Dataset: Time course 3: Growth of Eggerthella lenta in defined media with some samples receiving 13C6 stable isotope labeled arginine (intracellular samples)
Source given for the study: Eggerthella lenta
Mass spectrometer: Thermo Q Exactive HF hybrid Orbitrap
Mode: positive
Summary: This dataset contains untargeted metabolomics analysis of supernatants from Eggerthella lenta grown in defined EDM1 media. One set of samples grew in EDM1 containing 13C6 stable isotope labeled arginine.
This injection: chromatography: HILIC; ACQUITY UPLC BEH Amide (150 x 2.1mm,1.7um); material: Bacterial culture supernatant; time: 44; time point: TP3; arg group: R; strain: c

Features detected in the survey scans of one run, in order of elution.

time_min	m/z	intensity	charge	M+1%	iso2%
1.71	182.1239	3.6e4	-	-	-
1.72	332.3162	3.7e5	-	-	-
1.72	123.0554	1.6e5	-	-	-
1.72	137.9877	1.6e5	-	-	-
1.72	99.0999	5.4e4	-	-	-
1.72	182.9977	1.1e5	-	-	-
1.72	182.9696	9.5e4	-	-	-
1.74	284.3317	5.4e4	-	-	-
1.75	156.1021	1.3e5	-	-	-
1.75	214.0603	1.0e5	-	-	-
1.75	333.3196	9.3e4	-	-	-
1.75	125.0905	6.2e4	-	-	-
1.75	338.3421	4.9e4	-	-	-
1.76	139.9988	1.6e5	-	-	-
1.76	99.0138	1.1e5	-	-	-
1.76	174.1129	8.2e4	-	-	-
1.76	230.2476	6.5e4	-	-	-
1.76	180.1501	4.8e4	-	-	-
1.77	256.3003	5.1e5	1	21	-
1.77	283.1754	4.0e5	-	-	-
1.77	214.9726	2.0e5	-	-	-
1.77	213.2121	1.9e5	-	-	-
1.77	99.9693	9.5e4	-	-	-
1.77	198.1959	8.0e4	-	-	-
1.77	217.0980	6.5e4	-	-	-
1.77	343.2122	4.4e4	-	-	-
1.77	355.9334	4.1e4	-	-	-
1.77	93.0449	3.9e4	-	-	-
1.77	199.0011	3.8e4	-	-	-
1.78	146.0602	5.4e5	1	12	-
1.78	173.1286	4.4e4	-	-	-
1.78	176.1438	3.6e4	-	-	-
1.79	100.9321	3.4e5	-	-	-
1.79	141.9525	2.9e5	-	-	-
1.79	183.0011	1.0e5	-	-	-
1.79	93.0739	6.3e4	-	-	-
1.79	460.2699	4.9e4	-	-	-
1.79	88.9685	4.4e4	-	-	-
1.79	223.0544	3.8e4	-	-	-
1.80	214.1506	1.7e5	-	-	-
1.80	197.1681	9.4e4	-	-	-
1.80	182.9387	9.2e4	-	-	-
1.80	298.1342	7.5e4	-	-	-
1.80	404.8166	5.6e4	-	-	-
1.80	355.8768	5.1e4	-	-	-
1.80	114.1108	4.7e4	-	-	-
1.80	182.1236	4.6e4	-	-	-
1.80	155.1545	4.4e4	-	-	-
1.80	99.0918	4.3e4	-	-	-
1.80	158.1371	4.3e4	-	-	-
1.80	178.0353	4.2e4	-	-	-
1.80	80.0496	3.9e4	-	-	-
1.81	219.0483	3.6e4	-	-	-
1.81	159.1130	2.2e5	-	-	-
1.81	74.0989	1.4e5	-	-	-
1.81	196.1524	9.1e4	-	-	-
1.81	234.1153	7.0e4	-	-	-
1.81	320.8841	5.9e4	-	-	-
1.81	119.0717	5.8e4	-	-	-
1.81	214.2106	5.1e4	-	-	-
1.82	214.1123	2.6e5	-	-	-
1.82	215.1051	1.1e5	-	-	-
1.82	329.3166	8.1e4	-	-	-
1.82	327.2018	7.6e4	-	-	-
1.82	277.8604	6.7e4	-	-	-
1.82	176.9598	4.7e4	-	-	-
1.82	82.2277	4.7e4	-	-	-
1.82	178.9906	4.0e4	-	-	-
1.84	196.1560	9.8e4	-	-	-
1.84	221.0113	5.5e4	-	-	-
1.84	141.1024	4.2e4	-	-	-
1.84	437.8154	4.1e4	-	-	-
1.84	100.0394	3.8e4	-	-	-
1.85	144.9757	1.2e5	-	-	-
1.86	214.1192	9.5e4	-	-	-
1.86	108.5176	7.1e4	-	-	-
1.86	194.1181	5.7e4	-	-	-
1.87	99.0137	7.8e4	-	-	-
1.87	140.9668	7.3e4	-	-	-
1.87	159.0267	4.8e4	-	-	-
1.87	97.9325	4.1e4	-	-	-
1.88	258.2792	3.7e5	-	-	-
1.88	214.0345	2.2e5	-	-	-
1.88	214.1350	6.3e4	-	-	-
1.88	200.2371	6.2e4	-	-	-
1.89	233.1217	5.8e4	-	-	-
1.89	404.8167	5.1e4	-	-	-
1.89	139.9924	4.7e4	-	-	-
1.89	182.0221	4.3e4	-	-	-
1.89	112.9669	3.9e4	-	-	-
1.89	141.9722	3.9e4	-	-	-
1.90	214.1445	2.7e5	-	-	-
1.90	214.1155	1.3e5	-	-	-
1.90	117.1023	8.2e4	-	-	-
1.90	214.0403	5.6e4	-	-	-
1.90	105.0700	5.3e4	-	-	-
1.90	206.0668	4.8e4	-	-	-
1.90	223.0544	4.7e4	-	-	-
1.90	505.7495	4.4e4	-	-	-
1.90	197.9800	3.9e4	-	-	-
1.90	218.0911	3.8e4	-	-	-
1.91	183.9848	1.5e5	-	-	-
1.91	187.9812	7.3e4	-	-	-
1.91	97.9728	5.4e4	-	-	-
1.91	208.1699	4.4e4	-	-	-
1.91	201.9763	3.9e4	-	-	-
1.91	114.9352	3.6e4	-	-	-
1.92	214.0329	3.2e5	-	-	-
1.92	246.1522	8.7e4	-	-	-
1.92	182.9398	7.3e4	-	-	-
1.92	181.1701	4.4e4	-	-	-
1.94	99.9687	6.1e4	-	-	-
1.95	198.1743	6.9e4	-	-	-
1.96	197.1682	8.8e4	-	-	-
1.96	196.1535	8.1e4	-	-	-
1.96	196.1875	7.3e4	-	-	-
1.96	144.9925	4.6e4	-	-	-
1.97	73.0762	2.9e5	-	-	-
1.97	96.9610	1.6e5	-	-	-
1.97	227.1755	1.3e5	-	-	-
1.97	99.0138	1.2e5	-	-	-
1.97	87.0999	7.4e4	-	-	-
1.97	214.1259	5.8e4	-	-	-
1.97	219.0482	5.7e4	-	-	-
1.97	337.1214	4.6e4	-	-	-
1.97	160.1333	4.6e4	-	-	-
1.98	476.3075	3.8e5	1	28	-
1.98	208.1542	7.4e4	-	-	-
1.98	190.1230	6.5e4	-	-	-
1.98	119.0715	4.7e4	-	-	-
1.98	184.5399	3.9e4	-	-	-
1.99	370.3684	9.0e4	-	-	-
1.99	140.9668	7.7e4	-	-	-
1.99	182.9695	7.1e4	-	-	-
1.99	231.1302	6.5e4	-	-	-
1.99	168.9198	5.4e4	-	-	-
1.99	233.1213	5.2e4	-	-	-
1.99	200.2371	3.8e4	-	-	-
1.99	146.0967	3.7e4	-	-	-
2.01	110.0602	4.0e4	-	-	-
2.01	169.0761	3.9e4	-	-	-
2.01	154.1228	3.6e4	-	-	-
2.02	289.2937	6.1e4	-	-	-
2.02	330.3006	5.9e4	-	-	-
2.02	142.4353	4.0e4	-	-	-
2.03	404.8167	1.4e5	-	-	-
2.03	509.7213	5.4e4	-	-	-
2.03	214.2040	5.2e4	-	-	-
2.03	178.0356	4.9e4	-	-	-
2.04	520.3336	1.7e5	-	-	-
2.04	342.3370	9.0e4	-	-	-
2.04	242.0113	7.3e4	-	-	-
2.04	110.5219	6.3e4	-	-	-
2.04	90.5071	4.6e4	-	-	-
2.05	74.0940	1.2e5	-	-	-
2.05	214.0604	8.8e4	-	-	-
2.05	140.9667	5.8e4	-	-	-
2.05	117.1104	5.1e4	-	-	-
2.05	88.0951	4.3e4	-	-	-
2.05	179.0643	4.2e4	-	-	-
2.05	183.9622	4.2e4	-	-	-
2.05	161.9735	3.7e4	-	-	-
2.06	125.0712	2.2e5	-	-	-
2.06	144.9755	1.1e5	-	-	-
2.06	214.1274	7.8e4	-	-	-
2.06	156.9537	7.6e4	-	-	-
2.06	298.9162	5.2e4	-	-	-
2.07	197.9801	2.4e5	-	-	-
2.07	241.0027	1.7e5	-	-	-
2.07	203.9710	1.6e5	-	-	-
2.07	316.9029	1.6e5	-	-	-
2.07	198.9787	1.1e5	-	-	-
2.07	228.2320	6.3e4	-	-	-
2.07	521.3367	5.9e4	-	-	-
2.07	214.0568	5.5e4	-	-	-
2.07	157.9521	4.8e4	-	-	-
2.07	139.9923	3.5e4	-	-	-
2.08	130.9666	3.8e5	-	-	-
2.08	176.9597	2.9e5	-	-	-
2.08	141.9531	2.3e5	-	-	-
2.08	275.8766	7.9e4	-	-	-
2.08	182.9396	6.2e4	-	-	-
2.08	146.0272	4.6e4	-	-	-
2.08	394.3530	3.7e4	-	-	-
2.09	140.9667	6.0e4	-	-	-
2.09	306.2909	4.2e4	-	-	-
2.10	214.0300	2.5e5	-	-	-
2.10	276.8971	1.9e5	-	-	-
2.10	363.7900	9.9e4	-	-	-
2.10	314.3056	7.9e4	-	-	-
2.10	218.0912	4.3e4	-	-	-
2.10	121.0875	3.7e4	-	-	-
2.10	112.9559	3.2e5	-	-	-
2.10	214.1456	2.9e5	-	-	-
2.10	258.8860	2.2e5	-	-	-
2.10	297.9174	1.2e5	-	-	-
2.10	301.9134	1.0e5	-	-	-
2.10	136.0218	8.9e4	-	-	-
2.10	99.9691	7.0e4	-	-	-
2.10	160.9494	6.9e4	-	-	-
2.10	153.9826	6.5e4	-	-	-
2.10	98.0602	5.9e4	-	-	-
2.10	177.9800	5.5e4	-	-	-
2.10	99.0917	5.0e4	-	-	-
2.10	227.2196	4.4e4	-	-	-
2.10	214.2107	4.0e4	-	-	-
2.10	274.9012	3.6e4	-	-	-
2.11	196.1805	2.5e5	-	-	-
2.11	208.1810	2.1e5	-	-	-
2.11	183.9853	1.8e5	-	-	-
2.11	217.0977	6.0e4	-	-	-
2.11	97.9728	5.5e4	-	-	-
2.11	237.2322	5.4e4	-	-	-
2.12	302.2693	2.2e5	1	20	-
2.12	196.2200	7.8e4	-	-	-
2.12	134.0813	6.8e4	-	-	-
2.12	74.1083	5.7e4	-	-	-
2.12	109.0225	5.4e4	-	-	-
2.12	99.9481	4.9e4	-	-	-
2.12	438.3794	4.1e4	-	-	-
2.12	114.1109	4.0e4	-	-	-
2.12	181.1335	3.9e4	-	-	-
2.13	305.2884	2.8e5	-	-	-
2.13	145.0973	2.6e5	-	-	-
2.13	214.0674	2.0e5	-	-	-
2.13	96.9610	1.5e5	-	-	-
2.13	564.3594	1.2e5	-	-	-
2.13	85.0761	1.1e5	-	-	-
2.13	233.1219	5.7e4	-	-	-
2.13	234.1153	5.2e4	-	-	-
2.13	153.1024	3.9e4	-	-	-
2.13	182.1239	3.8e4	-	-	-
2.13	180.1501	3.8e4	-	-	-
2.13	128.9632	3.4e4	-	-	-
2.14	460.2699	5.2e4	-	-	-
2.14	289.2934	4.1e4	-	-	-
2.14	71.9722	3.9e4	-	-	-
2.14	336.3112	3.5e4	-	-	-
2.14	135.1018	3.5e4	-	-	-
2.15	217.0979	6.0e4	-	-	-
2.16	196.1175	5.7e4	-	-	-
2.16	210.1848	4.1e4	-	-	-
2.16	220.1327	3.8e4	-	-	-
2.16	148.0972	3.7e4	-	-	-
2.17	274.2743	2.1e5	-	-	-
2.17	286.2126	1.7e5	-	-	-
2.17	140.9666	7.8e4	-	-	-
2.17	286.2743	7.6e4	-	-	-
2.17	90.5071	5.4e4	-	-	-
2.17	127.0867	5.2e4	-	-	-
2.17	213.9753	4.5e4	-	-	-
2.17	104.9591	4.4e4	-	-	-
2.17	178.0353	3.8e4	-	-	-
2.18	184.9894	1.2e5	-	-	-
2.18	99.9694	7.3e4	-	-	-
2.18	99.0137	7.1e4	-	-	-
2.18	223.0544	5.4e4	-	-	-
2.18	341.2437	4.8e4	-	-	-
2.18	139.9924	3.8e4	-	-	-
2.19	194.1181	4.4e4	-	-	-
2.22	198.1953	6.0e4	-	-	-
2.22	141.9288	5.9e4	-	-	-
2.22	608.3857	5.0e4	-	-	-
2.22	213.1970	4.3e4	-	-	-
2.23	187.9812	5.3e4	-	-	-
2.23	200.2371	4.7e4	-	-	-
2.23	99.0999	3.4e4	-	-	-
2.25	182.9776	1.9e5	-	-	-
2.25	316.3210	9.7e4	-	-	-
2.25	198.1962	8.2e4	-	-	-
2.25	74.1083	5.4e4	-	-	-
2.25	97.9651	5.4e4	-	-	-
2.25	137.9643	3.8e4	-	-	-
2.25	314.0144	3.7e4	-	-	-
2.26	214.1123	1.6e5	-	-	-
2.26	183.9851	1.2e5	-	-	-
2.26	215.1042	9.7e4	-	-	-
2.26	195.1235	7.6e4	-	-	-
2.26	183.0309	7.0e4	-	-	-
2.26	140.9666	5.8e4	-	-	-
2.26	277.8604	4.9e4	-	-	-
2.26	154.1227	4.5e4	-	-	-
2.26	357.8240	4.3e4	-	-	-
2.27	99.0554	5.2e4	-	-	-
2.27	80.0496	4.4e4	-	-	-
2.27	88.0951	3.9e4	-	-	-
2.29	214.0604	8.1e4	-	-	-
2.29	214.1226	7.3e4	-	-	-
2.29	196.1198	7.0e4	-	-	-
2.29	97.9727	4.7e4	-	-	-
2.30	221.9938	6.9e4	-	-	-
2.30	435.8201	5.8e4	-	-	-
2.30	343.2120	4.0e4	-	-	-
2.30	184.5399	3.6e4	-	-	-
2.31	214.0565	8.0e4	-	-	-
2.32	371.3159	3.4e4	-	-	-
2.33	430.3896	1.1e5	-	-	-
2.33	215.1054	9.2e4	-	-	-
2.33	99.0135	7.8e4	-	-	-
2.33	183.0011	5.7e4	-	-	-
2.33	233.1219	4.8e4	-	-	-
2.33	218.0912	4.7e4	-	-	-
2.33	103.9579	3.5e4	-	-	-
2.34	196.1797	2.0e5	-	-	-
2.34	197.1685	8.5e4	-	-	-
2.34	99.9693	7.5e4	-	-	-
2.34	196.1198	7.0e4	-	-	-
2.34	167.0897	5.9e4	-	-	-
2.34	74.0848	5.2e4	-	-	-
2.34	214.1342	4.8e4	-	-	-
2.34	135.1018	3.4e4	-	-	-
2.35	312.8845	1.0e5	-	-	-
2.35	182.9409	6.6e4	-	-	-
2.35	113.0347	5.2e4	-	-	-
2.35	212.1649	4.6e4	-	-	-
2.35	64.0160	3.8e4	-	-	-
2.35	213.9738	3.6e4	-	-	-
2.35	302.9165	3.5e4	-	-	-
2.35	99.0999	3.5e4	-	-	-
2.36	288.2900	3.6e5	1	16	-
2.36	198.1982	6.7e4	-	-	-
2.36	165.1138	4.6e4	-	-	-
2.36	127.0868	4.1e4	-	-	-
2.37	182.1905	1.7e5	-	-	-
2.37	353.9112	1.5e5	-	-	-
2.37	197.1682	1.1e5	-	-	-
2.37	196.2059	6.8e4	-	-	-
2.37	151.0966	6.1e4	-	-	-
2.37	449.8145	4.9e4	-	-	-
2.37	196.9442	4.2e4	-	-	-
2.37	153.1025	4.1e4	-	-	-
2.37	336.3115	3.9e4	-	-	-
2.38	182.9980	1.1e5	-	-	-
2.38	196.1836	1.0e5	-	-	-
2.38	196.1512	7.4e4	-	-	-
2.38	140.9668	5.9e4	-	-	-
2.38	228.0083	5.8e4	-	-	-
2.38	178.9906	4.6e4	-	-	-
2.40	141.9536	2.2e5	-	-	-
2.40	316.2120	1.8e5	-	-	-
2.40	214.0567	9.1e4	-	-	-
2.40	141.9897	7.2e4	-	-	-
2.40	434.8219	5.8e4	-	-	-
2.40	304.9022	4.9e4	-	-	-
2.40	258.8860	4.3e4	-	-	-
2.40	168.9198	4.2e4	-	-	-
2.40	181.1701	4.0e4	-	-	-
2.40	106.0500	3.9e4	-	-	-
2.40	460.2698	3.4e4	-	-	-
2.41	402.3582	3.6e5	1	21	-
2.41	214.1494	2.7e5	-	-	-
2.41	144.9756	1.1e5	-	-	-
2.41	148.1122	9.4e4	-	-	-
2.41	183.0311	6.9e4	-	-	-
2.41	228.2326	6.4e4	-	-	-
2.41	210.1848	4.0e4	-	-	-
2.41	160.1333	3.6e4	-	-	-
2.42	88.0758	4.0e5	-	-	-
2.42	196.1591	2.3e5	-	-	-
2.42	141.9525	2.3e5	-	-	-
2.42	89.5068	1.4e5	-	-	-
2.42	99.0135	7.1e4	-	-	-
2.42	193.1056	4.6e4	-	-	-
2.42	206.0668	4.5e4	-	-	-
2.42	183.0287	3.9e4	-	-	-
2.42	437.7968	3.8e4	-	-	-
2.43	195.1574	3.9e5	-	-	-
2.43	198.1769	3.0e5	-	-	-
2.43	196.1615	2.4e5	-	-	-
2.43	182.9763	2.0e5	-	-	-
2.43	144.9770	8.5e4	-	-	-
2.43	194.1181	6.1e4	-	-	-
2.43	357.8238	5.4e4	-	-	-
2.43	182.9380	4.8e4	-	-	-
2.43	379.2492	4.7e4	-	-	-
2.43	90.5071	4.2e4	-	-	-
2.43	121.0876	3.6e4	-	-	-
2.44	155.1545	1.2e5	-	-	-
2.45	196.1804	2.2e5	-	-	-
2.45	144.9889	1.1e5	-	-	-
2.45	197.1682	9.3e4	-	-	-
2.45	198.1743	8.0e4	-	-	-
2.45	196.1200	7.1e4	-	-	-
2.45	432.8228	5.9e4	-	-	-
2.45	217.0980	5.4e4	-	-	-
2.45	394.3533	4.5e4	-	-	-
2.45	302.2695	4.0e4	-	-	-
2.45	371.3161	3.8e4	-	-	-
2.45	320.8844	3.7e4	-	-	-
2.45	270.3160	1.6e5	-	-	-
2.45	214.9726	1.4e5	-	-	-
2.45	213.2125	1.4e5	-	-	-
2.45	99.0139	7.7e4	-	-	-
2.45	337.1213	4.4e4	-	-	-
2.45	154.1228	4.0e4	-	-	-
2.45	143.1262	3.4e4	-	-	-
2.47	214.1190	1.0e5	-	-	-
2.48	272.2951	5.2e5	1	15	-
2.48	214.0299	2.6e5	-	-	-
2.48	115.9643	1.3e5	-	-	-
